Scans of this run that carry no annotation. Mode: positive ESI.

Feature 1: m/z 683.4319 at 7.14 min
[133.060 / 4.8; 133.087 / 6.7; 133.103 / 6.5; 147.994 / 6.0; 148.081 / 6.2; 148.977 / 7.2; 181.959 / 6.3; 225.042 / 7.4; 233.121 / 5.9; 254.906 / 5.6; 263.195 / 6.3; 279.017 / 5.1; 286.834 / 4.8; 291.212 / 5.0; 297.062 / 4.9; 301.131 / 8.6; 332.986 / 6.0; 356.913 / 5.2; 367.151 / 4.8; 369.195 / 5.7; 385.164 / 5.5; 401.309 / 5.2; 403.199 / 5.3; 403.247 / 5.3; 445.115 / 5.6; 457.134 / 6.7; 457.279 / 5.9; 462.295 / 4.8; 464.246 / 5.3; 483.247 / 7.0; 529.019 / 4.9; 547.046 / 4.9; 597.342 / 10.0; 598.200 / 6.4; 621.184 / 5.2; 683.430 / 100.0]

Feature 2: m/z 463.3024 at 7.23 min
[70.894 / 6.7; 98.034 / 5.0; 123.050 / 5.5; 127.037 / 4.8; 142.054 / 4.5; 156.078 / 8.4; 161.992 / 4.5; 162.899 / 5.1; 170.093 / 5.9; 196.871 / 5.5; 199.091 / 5.1; 200.108 / 5.8; 202.011 / 4.3; 205.045 / 4.4; 217.042 / 5.7; 233.077 / 5.1; 242.026 / 4.5; 243.115 / 4.8; 256.233 / 7.6; 259.022 / 4.9; 301.230 / 5.7; 308.145 / 6.6; 310.095 / 5.1; 323.254 / 6.0; 327.232 / 5.1; 344.985 / 4.5; 345.233 / 6.7; 350.263 / 5.2; 354.176 / 5.3; 355.314 / 4.4; 357.307 / 4.4; 358.115 / 4.8; 371.302 / 4.4; 387.063 / 4.5; 393.349 / 6.1; 463.303 / 100.0]

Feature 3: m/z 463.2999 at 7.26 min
[127.044 / 5.4; 137.014 / 6.0; 145.109 / 6.7; 153.093 / 5.9; 162.902 / 4.8; 163.913 / 5.1; 172.147 / 6.3; 199.095 / 6.3; 239.097 / 4.9; 246.980 / 5.3; 256.240 / 5.2; 256.797 / 6.2; 260.037 / 5.9; 261.141 / 5.7; 263.211 / 5.9; 271.246 / 5.9; 287.710 / 5.4; 304.170 / 6.4; 309.032 / 6.1; 315.965 / 6.4; 325.018 / 5.6; 337.165 / 13.0; 339.169 / 5.1; 339.228 / 6.2; 339.810 / 5.3; 344.945 / 5.6; 345.232 / 8.8; 348.261 / 5.9; 359.124 / 5.4; 373.127 / 5.1; 377.194 / 11.7; 385.000 / 6.0; 387.884 / 5.1; 408.147 / 5.4; 421.041 / 7.4; 463.302 / 100.0]

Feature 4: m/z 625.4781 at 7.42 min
[289.944 / 2.1; 290.930 / 2.4; 321.238 / 3.8; 327.229 / 14.0; 328.228 / 3.3; 331.953 / 3.4; 333.952 / 2.1; 393.972 / 4.2; 413.973 / 3.4; 415.971 / 3.2; 455.985 / 3.5; 475.998 / 3.9; 477.988 / 7.2; 478.988 / 2.2; 540.004 / 14.4; 541.008 / 5.4; 542.006 / 2.5; 558.016 / 5.3; 559.017 / 2.7; 622.028 / 100.0; 623.030 / 50.7]

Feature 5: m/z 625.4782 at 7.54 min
[247.932 / 2.6; 289.942 / 2.7; 327.229 / 12.7; 328.231 / 2.8; 331.952 / 2.3; 393.970 / 4.5; 413.974 / 2.7; 415.971 / 2.2; 455.984 / 2.8; 475.995 / 3.7; 477.989 / 6.1; 540.004 / 14.5; 541.007 / 6.9; 542.000 / 2.2; 558.016 / 3.6; 559.020 / 2.9; 622.028 / 100.0; 623.031 / 49.6]

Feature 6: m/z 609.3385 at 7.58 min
[80.953 / 8.7; 107.973 / 5.3; 131.095 / 6.9; 142.952 / 6.2; 164.932 / 5.0; 197.103 / 6.0; 206.008 / 4.9; 215.146 / 5.2; 219.144 / 8.1; 262.073 / 4.9; 267.088 / 5.1; 273.105 / 4.9; 276.209 / 5.4; 291.220 / 9.9; 294.155 / 5.6; 296.899 / 5.9; 296.954 / 4.9; 305.253 / 5.2; 306.153 / 5.6; 313.183 / 5.4; 313.214 / 10.5; 319.213 / 7.8; 321.236 / 5.1; 327.223 / 41.6; 328.234 / 13.3; 329.232 / 6.4; 341.766 / 5.5; 343.201 / 5.0; 344.399 / 5.8; 439.217 / 5.8; 450.093 / 5.5; 502.700 / 6.7; 585.612 / 5.6; 592.825 / 5.1; 607.468 / 6.1; 609.337 / 100.0]

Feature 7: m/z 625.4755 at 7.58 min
[289.945 / 2.5; 309.951 / 2.1; 327.229 / 7.7; 331.953 / 3.5; 351.963 / 2.3; 393.966 / 3.9; 413.978 / 2.9; 415.969 / 2.9; 455.988 / 2.9; 475.991 / 5.4; 477.985 / 8.3; 478.980 / 2.2; 540.005 / 14.3; 541.008 / 7.3; 558.012 / 5.2; 559.018 / 2.3; 622.028 / 100.0; 623.031 / 54.4]

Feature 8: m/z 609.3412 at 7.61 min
[124.033 / 8.5; 173.137 / 8.4; 181.881 / 8.1; 199.086 / 8.1; 203.134 / 7.3; 211.098 / 7.5; 260.961 / 8.5; 265.236 / 8.1; 285.009 / 7.8; 287.164 / 12.7; 287.225 / 9.4; 289.155 / 7.5; 294.200 / 10.0; 302.142 / 10.3; 305.166 / 9.1; 307.190 / 8.4; 309.141 / 7.5; 311.196 / 10.8; 311.253 / 11.7; 313.155 / 7.5; 313.197 / 9.7; 315.019 / 8.4; 316.082 / 10.2; 321.241 / 10.0; 323.214 / 9.9; 327.231 / 36.5; 328.229 / 15.5; 341.188 / 10.2; 369.814 / 7.5; 371.206 / 8.1; 409.160 / 7.9; 521.266 / 8.2; 551.247 / 9.3; 567.012 / 8.1; 607.324 / 16.4; 609.337 / 100.0]

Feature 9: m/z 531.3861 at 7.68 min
[86.095 / 6.5; 126.038 / 4.8; 127.080 / 4.4; 139.081 / 6.7; 151.015 / 4.1; 155.142 / 5.2; 183.127 / 7.2; 185.072 / 5.5; 192.945 / 4.1; 209.047 / 4.7; 229.929 / 4.7; 233.132 / 4.3; 242.211 / 5.1; 253.116 / 4.1; 256.227 / 5.0; 272.105 / 4.4; 278.052 / 4.8; 278.112 / 4.1; 298.140 / 4.2; 303.983 / 4.7; 304.018 / 4.7; 321.239 / 4.6; 322.168 / 4.2; 323.254 / 4.2; 325.206 / 4.6; 329.055 / 4.7; 331.211 / 4.7; 360.208 / 5.1; 390.205 / 5.5; 391.121 / 4.4; 433.210 / 5.3; 463.219 / 4.5; 474.690 / 4.2; 497.296 / 5.0; 529.330 / 7.2; 531.384 / 100.0]

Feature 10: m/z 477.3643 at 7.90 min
[86.096 / 5.7; 118.048 / 2.6; 128.103 / 2.7; 140.075 / 2.5; 153.867 / 2.1; 165.073 / 2.4; 169.037 / 2.2; 185.085 / 2.3; 189.085 / 2.7; 190.100 / 2.3; 202.130 / 2.7; 207.042 / 2.0; 213.159 / 2.2; 223.068 / 3.1; 226.060 / 2.2; 233.193 / 2.0; 251.165 / 2.1; 256.227 / 2.4; 280.117 / 2.1; 282.030 / 2.6; 284.915 / 2.4; 304.139 / 2.3; 311.110 / 2.2; 349.118 / 2.0; 350.974 / 2.5; 355.095 / 2.0; 382.354 / 3.5; 383.177 / 2.9; 389.310 / 3.5; 403.329 / 6.5; 404.333 / 2.3; 421.327 / 2.4; 435.239 / 2.5; 456.221 / 2.5; 474.790 / 2.3; 477.365 / 100.0]

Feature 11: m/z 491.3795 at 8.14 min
[100.114 / 1.3; 105.033 / 1.4; 128.113 / 2.1; 132.048 / 1.1; 140.065 / 1.2; 147.120 / 1.2; 184.901 / 1.2; 203.959 / 1.2; 214.197 / 1.2; 230.098 / 1.3; 240.227 / 1.1; 251.046 / 6.3; 281.263 / 1.3; 284.124 / 1.1; 290.202 / 2.5; 305.212 / 1.2; 307.108 / 9.5; 352.245 / 1.9; 363.171 / 11.5; 364.178 / 4.8; 367.329 / 1.8; 367.337 / 3.3; 377.236 / 1.3; 381.344 / 2.8; 382.333 / 1.1; 389.313 / 10.1; 390.316 / 4.1; 396.363 / 1.3; 403.324 / 4.2; 404.333 / 3.4; 419.234 / 2.6; 420.241 / 1.6; 436.193 / 1.3; 489.360 / 1.2; 489.417 / 1.2; 491.381 / 100.0]

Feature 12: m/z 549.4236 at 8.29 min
[91.054 / 4.8; 119.088 / 5.1; 120.098 / 5.9; 133.064 / 4.8; 133.101 / 4.2; 164.943 / 6.8; 173.095 / 5.1; 184.884 / 4.4; 208.019 / 4.4; 219.053 / 4.4; 221.008 / 5.2; 224.053 / 4.7; 231.215 / 4.6; 246.084 / 4.6; 249.169 / 4.2; 255.207 / 4.2; 257.186 / 4.0; 257.866 / 4.5; 273.908 / 3.9; 301.220 / 4.2; 323.118 / 4.2; 348.235 / 4.2; 351.265 / 5.8; 361.240 / 4.5; 362.250 / 4.1; 379.256 / 6.8; 381.277 / 4.0; 411.088 / 4.2; 422.107 / 5.2; 447.358 / 14.8; 448.352 / 7.6; 448.455 / 4.7; 493.996 / 5.3; 508.686 / 6.6; 546.261 / 4.1; 549.424 / 100.0]

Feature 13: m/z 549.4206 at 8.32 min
[86.093 / 5.5; 95.050 / 4.8; 113.059 / 4.7; 128.106 / 6.1; 137.049 / 4.9; 164.912 / 5.9; 196.169 / 4.9; 208.114 / 5.3; 209.024 / 4.8; 224.098 / 6.9; 235.923 / 6.6; 239.088 / 5.4; 263.127 / 5.6; 265.023 / 5.2; 280.078 / 4.7; 284.806 / 9.0; 293.215 / 5.6; 301.141 / 6.0; 314.190 / 5.8; 327.251 / 6.7; 330.961 / 6.0; 337.258 / 7.5; 338.255 / 6.0; 354.940 / 4.8; 370.950 / 5.8; 379.251 / 7.0; 407.276 / 5.3; 419.078 / 5.8; 422.156 / 5.6; 447.311 / 5.9; 447.364 / 19.2; 477.258 / 5.8; 493.995 / 8.8; 546.493 / 4.7; 547.293 / 5.1; 549.421 / 100.0]

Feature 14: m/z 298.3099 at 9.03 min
[80.026 / 6.5; 95.085 / 6.1; 102.090 / 9.1; 105.066 / 7.1; 107.085 / 10.2; 115.960 / 7.3; 116.105 / 10.4; 117.112 / 6.7; 121.102 / 6.0; 123.116 / 6.9; 129.066 / 8.4; 130.121 / 8.1; 131.091 / 7.5; 143.926 / 6.3; 145.140 / 6.8; 153.928 / 8.0; 161.130 / 7.1; 171.085 / 8.6; 171.134 / 6.8; 172.176 / 7.5; 174.038 / 6.7; 179.088 / 7.8; 183.116 / 6.1; 184.070 / 6.8; 187.103 / 7.1; 203.883 / 6.9; 209.144 / 7.5; 211.156 / 6.2; 214.098 / 8.0; 215.878 / 7.1; 217.887 / 7.2; 242.248 / 6.6; 256.262 / 6.5; 258.201 / 6.9; 280.304 / 6.7; 298.312 / 100.0]

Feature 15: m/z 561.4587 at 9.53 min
[101.069 / 9.0; 102.074 / 5.3; 102.093 / 6.0; 164.925 / 4.5; 168.988 / 3.8; 174.091 / 5.6; 174.994 / 4.3; 179.184 / 4.3; 184.884 / 3.8; 190.907 / 4.2; 213.191 / 7.5; 224.029 / 4.3; 224.125 / 4.8; 254.093 / 5.0; 263.011 / 5.9; 267.790 / 4.0; 291.120 / 4.6; 291.828 / 4.7; 295.159 / 4.1; 302.221 / 4.6; 304.031 / 3.7; 331.052 / 3.8; 391.019 / 4.0; 391.282 / 3.8; 395.018 / 4.6; 403.227 / 3.8; 417.176 / 4.0; 434.269 / 4.0; 459.393 / 7.2; 460.407 / 8.2; 481.265 / 3.9; 507.458 / 4.3; 544.070 / 4.9; 559.229 / 4.0; 559.271 / 4.2; 561.456 / 100.0]

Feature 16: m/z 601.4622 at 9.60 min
[97.104 / 2.5; 109.102 / 2.8; 124.077 / 2.9; 140.899 / 3.2; 162.996 / 2.8; 184.889 / 3.0; 263.169 / 3.5; 263.830 / 3.4; 267.104 / 2.9; 268.829 / 3.1; 284.818 / 2.9; 305.003 / 2.9; 313.155 / 3.2; 317.175 / 3.1; 325.219 / 3.1; 327.233 / 3.0; 331.294 / 3.4; 339.950 / 3.2; 350.818 / 2.5; 360.312 / 3.0; 388.041 / 2.5; 393.968 / 2.5; 397.959 / 2.7; 409.011 / 4.2; 420.218 / 3.1; 463.133 / 3.5; 473.163 / 3.0; 526.174 / 4.2; 529.376 / 3.3; 539.393 / 2.6; 558.430 / 3.0; 594.472 / 3.2; 598.511 / 3.1; 599.384 / 2.6; 599.421 / 4.1; 601.464 / 100.0]

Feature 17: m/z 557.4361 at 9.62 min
[51.988 / 2.8; 101.066 / 2.2; 143.978 / 2.0; 147.112 / 2.1; 178.891 / 2.6; 184.887 / 4.7; 197.127 / 2.2; 219.059 / 2.1; 222.025 / 2.1; 225.048 / 2.3; 229.058 / 2.8; 249.021 / 2.5; 279.206 / 2.2; 281.129 / 2.2; 283.183 / 2.3; 284.815 / 3.0; 284.841 / 2.5; 286.881 / 2.5; 295.090 / 2.4; 316.177 / 3.8; 329.247 / 2.4; 357.209 / 2.2; 360.204 / 2.4; 375.107 / 2.2; 387.970 / 2.2; 389.318 / 2.1; 391.341 / 2.5; 410.443 / 2.7; 411.398 / 3.2; 426.061 / 2.1; 461.065 / 2.2; 476.389 / 2.8; 484.366 / 2.1; 502.611 / 2.9; 555.432 / 2.4; 557.436 / 100.0]

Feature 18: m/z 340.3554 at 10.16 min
[88.077 / 13.4; 100.076 / 13.4; 101.069 / 10.7; 102.091 / 9.5; 109.085 / 18.6; 111.077 / 9.9; 114.091 / 10.1; 116.108 / 15.1; 130.112 / 9.7; 134.050 / 9.1; 149.067 / 7.4; 158.150 / 11.3; 161.111 / 15.9; 172.171 / 11.8; 175.110 / 8.2; 187.108 / 7.6; 189.069 / 11.3; 198.168 / 8.7; 199.106 / 7.2; 212.041 / 7.6; 222.103 / 9.9; 229.191 / 10.3; 229.245 / 16.3; 242.236 / 7.4; 259.202 / 12.2; 266.199 / 8.9; 270.275 / 9.3; 282.164 / 10.5; 284.297 / 11.8; 294.302 / 12.8; 301.151 / 13.6; 309.197 / 12.8; 336.941 / 9.1; 338.281 / 8.2; 338.342 / 45.6; 340.356 / 100.0]

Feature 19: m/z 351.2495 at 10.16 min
[85.099 / 72.9; 87.105 / 38.5; 101.059 / 65.6; 101.075 / 100.0; 140.065 / 45.8; 147.112 / 65.6; 153.121 / 74.0; 179.181 / 85.4; 180.071 / 53.1; 192.172 / 41.7; 199.977 / 54.2; 201.166 / 99.0; 203.072 / 40.6; 203.092 / 69.8; 229.200 / 33.3; 238.185 / 79.2; 248.116 / 55.2; 282.291 / 86.5; 289.220 / 46.9; 293.294 / 62.5; 305.229 / 44.8; 309.155 / 57.3; 311.210 / 46.9; 349.193 / 39.6; 349.271 / 65.6; 349.356 / 33.3; 351.246 / 50.0]

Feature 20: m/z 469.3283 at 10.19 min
[80.948 / 45.7; 81.069 / 69.8; 98.068 / 44.0; 110.069 / 38.0; 128.990 / 57.8; 131.091 / 58.6; 138.063 / 43.1; 138.901 / 48.3; 149.130 / 41.4; 168.067 / 59.5; 171.010 / 56.1; 176.982 / 39.7; 187.078 / 100.0; 212.232 / 40.5; 220.863 / 41.4; 234.120 / 46.6; 244.109 / 44.0; 245.057 / 69.0; 261.129 / 42.3; 270.105 / 38.0; 282.812 / 46.6; 287.183 / 44.0; 302.115 / 40.5; 318.781 / 45.7; 323.193 / 43.1; 333.204 / 40.5; 335.246 / 40.5; 358.959 / 41.4; 367.349 / 50.9; 395.695 / 37.1; 421.250 / 44.0; 422.424 / 42.3; 464.097 / 44.0; 466.519 / 44.8; 467.368 / 44.0; 469.323 / 98.3]

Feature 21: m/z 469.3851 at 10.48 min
[90.973 / 13.1; 147.004 / 10.2; 158.087 / 9.5; 184.981 / 14.1; 198.112 / 12.7; 200.061 / 11.6; 201.134 / 11.8; 206.894 / 11.2; 235.069 / 12.7; 244.099 / 10.8; 248.275 / 11.2; 255.068 / 10.4; 256.259 / 12.5; 264.994 / 11.6; 269.152 / 10.6; 279.243 / 9.8; 284.808 / 14.1; 285.150 / 10.4; 288.183 / 9.8; 301.214 / 9.8; 333.371 / 9.1; 349.327 / 11.4; 352.249 / 11.4; 367.269 / 11.8; 367.334 / 10.8; 370.946 / 10.8; 411.177 / 12.0; 421.225 / 12.2; 423.382 / 12.0; 425.143 / 9.3; 432.011 / 10.2; 432.387 / 9.3; 463.780 / 10.6; 467.192 / 11.2; 467.516 / 10.8; 469.385 / 100.0]

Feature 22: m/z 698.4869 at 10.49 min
[107.969 / 25.3; 121.091 / 14.9; 138.904 / 16.1; 144.043 / 15.8; 158.964 / 28.4; 191.911 / 15.8; 192.018 / 14.9; 193.912 / 17.2; 200.990 / 16.7; 206.883 / 18.7; 214.150 / 17.8; 242.165 / 19.0; 243.932 / 14.1; 267.176 / 17.5; 278.865 / 17.8; 287.161 / 15.2; 295.070 / 17.0; 316.026 / 15.5; 317.292 / 16.1; 321.163 / 16.4; 321.239 / 14.7; 324.975 / 16.1; 327.231 / 14.9; 329.203 / 19.5; 399.138 / 16.4; 415.137 / 14.7; 503.316 / 16.1; 515.456 / 14.7; 518.814 / 14.9; 523.220 / 17.5; 578.529 / 16.7; 661.251 / 22.1; 675.937 / 15.8; 694.636 / 15.5; 694.950 / 17.0; 698.485 / 100.0]

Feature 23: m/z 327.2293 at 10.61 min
[115.960 / 7.6; 131.120 / 9.8; 132.991 / 7.8; 136.085 / 9.8; 147.004 / 8.6; 148.081 / 8.6; 160.060 / 9.4; 167.153 / 8.7; 169.079 / 10.5; 173.127 / 8.1; 174.101 / 6.8; 189.134 / 8.2; 194.874 / 7.4; 195.079 / 7.6; 210.884 / 7.3; 211.887 / 7.3; 215.879 / 16.5; 221.857 / 9.2; 223.117 / 7.6; 229.203 / 9.2; 230.874 / 8.6; 233.895 / 9.5; 243.882 / 12.8; 247.218 / 7.3; 247.884 / 8.4; 256.890 / 7.6; 263.892 / 7.6; 271.162 / 7.8; 281.894 / 7.8; 293.124 / 10.3; 295.166 / 10.3; 310.142 / 8.9; 320.095 / 7.4; 325.203 / 13.0; 325.334 / 7.9; 327.229 / 100.0]

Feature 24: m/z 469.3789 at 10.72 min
[82.949 / 10.3; 90.978 / 6.6; 104.971 / 7.1; 123.079 / 7.9; 126.968 / 9.2; 147.000 / 6.7; 169.001 / 7.4; 174.072 / 9.0; 177.049 / 11.5; 177.117 / 10.2; 184.886 / 7.5; 207.023 / 6.9; 215.114 / 6.7; 219.030 / 7.4; 223.070 / 7.4; 233.132 / 6.4; 235.024 / 8.0; 239.024 / 6.9; 245.074 / 7.6; 252.080 / 8.1; 287.172 / 32.4; 288.178 / 6.6; 300.163 / 5.7; 301.214 / 7.4; 312.028 / 8.3; 327.151 / 6.0; 341.143 / 5.9; 343.212 / 6.1; 361.215 / 7.1; 409.249 / 7.1; 463.562 / 7.0; 464.744 / 8.4; 466.412 / 8.5; 467.276 / 7.3; 467.401 / 8.4; 469.379 / 100.0]

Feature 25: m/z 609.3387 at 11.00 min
[90.978 / 14.9; 148.978 / 12.1; 171.096 / 11.5; 184.888 / 19.6; 185.157 / 10.0; 197.975 / 13.8; 200.914 / 10.9; 203.075 / 12.3; 232.050 / 11.1; 257.081 / 10.9; 263.098 / 10.0; 274.056 / 13.4; 276.038 / 12.3; 278.842 / 10.6; 285.117 / 10.9; 304.937 / 10.0; 311.119 / 12.1; 311.302 / 11.5; 312.829 / 10.6; 329.240 / 11.1; 345.116 / 11.9; 367.227 / 10.0; 372.257 / 10.4; 373.226 / 10.4; 399.178 / 11.5; 412.101 / 10.9; 440.823 / 11.5; 452.138 / 10.0; 472.256 / 15.3; 490.133 / 13.0; 541.432 / 12.3; 549.440 / 10.2; 560.349 / 11.7; 606.402 / 12.5; 607.440 / 12.5; 609.342 / 100.0]

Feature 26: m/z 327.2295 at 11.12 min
[63.989 / 11.9; 100.967 / 8.3; 115.968 / 9.9; 116.972 / 7.5; 117.970 / 7.8; 126.977 / 8.2; 150.067 / 8.3; 158.965 / 16.2; 177.986 / 10.9; 190.908 / 10.9; 191.031 / 7.7; 192.870 / 8.9; 203.881 / 7.8; 204.858 / 10.9; 210.875 / 8.2; 212.873 / 8.9; 215.889 / 11.1; 222.877 / 7.7; 227.881 / 9.4; 228.885 / 7.7; 230.865 / 8.9; 231.869 / 9.4; 232.859 / 13.0; 233.819 / 9.2; 233.898 / 11.1; 235.893 / 10.4; 238.876 / 8.2; 245.867 / 8.0; 251.911 / 9.5; 263.876 / 8.9; 265.150 / 10.9; 284.289 / 8.7; 312.337 / 9.0; 313.019 / 9.9; 325.216 / 8.5; 327.227 / 100.0]

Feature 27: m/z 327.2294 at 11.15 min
[117.957 / 19.5; 126.966 / 8.8; 129.967 / 9.0; 151.011 / 13.6; 154.974 / 12.3; 158.963 / 21.2; 161.118 / 9.4; 172.088 / 10.5; 185.018 / 9.0; 192.874 / 10.1; 194.876 / 21.9; 196.014 / 12.0; 196.869 / 10.1; 202.857 / 10.5; 210.881 / 15.1; 211.003 / 11.6; 215.888 / 10.3; 216.892 / 12.3; 217.882 / 12.5; 220.866 / 17.5; 221.861 / 11.0; 234.887 / 10.3; 235.894 / 9.0; 237.904 / 11.0; 238.887 / 10.9; 239.898 / 8.8; 240.875 / 11.4; 241.869 / 10.7; 244.883 / 8.8; 251.922 / 12.3; 279.899 / 10.7; 284.172 / 11.4; 284.282 / 11.2; 311.204 / 11.2; 325.159 / 8.7; 327.229 / 100.0]

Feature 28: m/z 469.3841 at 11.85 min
[91.982 / 9.4; 105.072 / 10.9; 107.975 / 11.4; 128.106 / 9.2; 138.986 / 10.4; 158.966 / 8.8; 162.912 / 9.7; 162.999 / 10.2; 163.995 / 9.0; 167.990 / 8.8; 169.045 / 8.8; 175.911 / 10.7; 176.074 / 9.4; 177.004 / 10.0; 177.041 / 10.5; 185.013 / 8.5; 191.003 / 9.4; 192.995 / 9.5; 212.229 / 10.7; 218.078 / 10.5; 227.057 / 10.9; 228.011 / 8.7; 231.067 / 10.2; 232.093 / 8.5; 233.032 / 8.3; 264.012 / 9.4; 281.027 / 9.5; 293.107 / 10.4; 295.166 / 8.5; 301.066 / 9.4; 343.218 / 18.2; 353.235 / 10.5; 382.090 / 10.0; 412.283 / 11.9; 423.290 / 9.0; 469.385 / 100.0]

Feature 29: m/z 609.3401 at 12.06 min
[90.973 / 14.4; 104.012 / 12.7; 132.106 / 12.0; 148.997 / 12.9; 181.949 / 10.3; 189.009 / 13.1; 191.103 / 12.2; 227.138 / 10.5; 245.892 / 10.9; 248.092 / 15.3; 269.140 / 11.8; 269.953 / 10.9; 273.123 / 13.1; 282.175 / 12.0; 284.042 / 11.1; 301.217 / 12.0; 307.011 / 12.7; 314.918 / 12.7; 327.233 / 14.2; 328.249 / 11.6; 341.173 / 10.7; 343.203 / 11.6; 352.743 / 17.5; 362.918 / 11.6; 379.027 / 14.0; 391.166 / 11.6; 427.159 / 11.6; 445.171 / 11.1; 455.247 / 12.7; 473.148 / 11.1; 476.930 / 10.9; 562.310 / 10.9; 580.345 / 12.4; 606.800 / 10.5; 607.319 / 10.5; 609.346 / 100.0]

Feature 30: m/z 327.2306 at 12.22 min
[100.957 / 18.8; 115.966 / 9.3; 116.971 / 16.5; 116.986 / 9.6; 124.093 / 12.5; 129.978 / 11.5; 141.126 / 10.2; 148.089 / 9.0; 154.989 / 11.3; 158.957 / 8.9; 186.218 / 9.8; 186.237 / 10.5; 188.821 / 8.7; 190.908 / 13.1; 190.938 / 8.2; 192.874 / 13.4; 212.871 / 10.1; 215.892 / 16.2; 220.870 / 13.7; 228.901 / 8.6; 229.903 / 8.6; 230.867 / 9.3; 231.868 / 9.3; 233.903 / 35.6; 235.893 / 22.1; 239.892 / 8.9; 243.886 / 20.5; 255.910 / 9.3; 261.899 / 8.9; 283.204 / 9.0; 283.325 / 8.4; 284.296 / 8.7; 299.186 / 9.2; 325.152 / 10.2; 325.209 / 13.4; 327.230 / 100.0]

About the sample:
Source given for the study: environmental samples
MS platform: maXis
Study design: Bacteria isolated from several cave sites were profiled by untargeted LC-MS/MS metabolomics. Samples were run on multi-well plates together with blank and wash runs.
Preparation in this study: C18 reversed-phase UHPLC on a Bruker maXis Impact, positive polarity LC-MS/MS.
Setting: cave
Material: bacterial isolate
Data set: Cave Bacteria Metabolic Profiling
Accession: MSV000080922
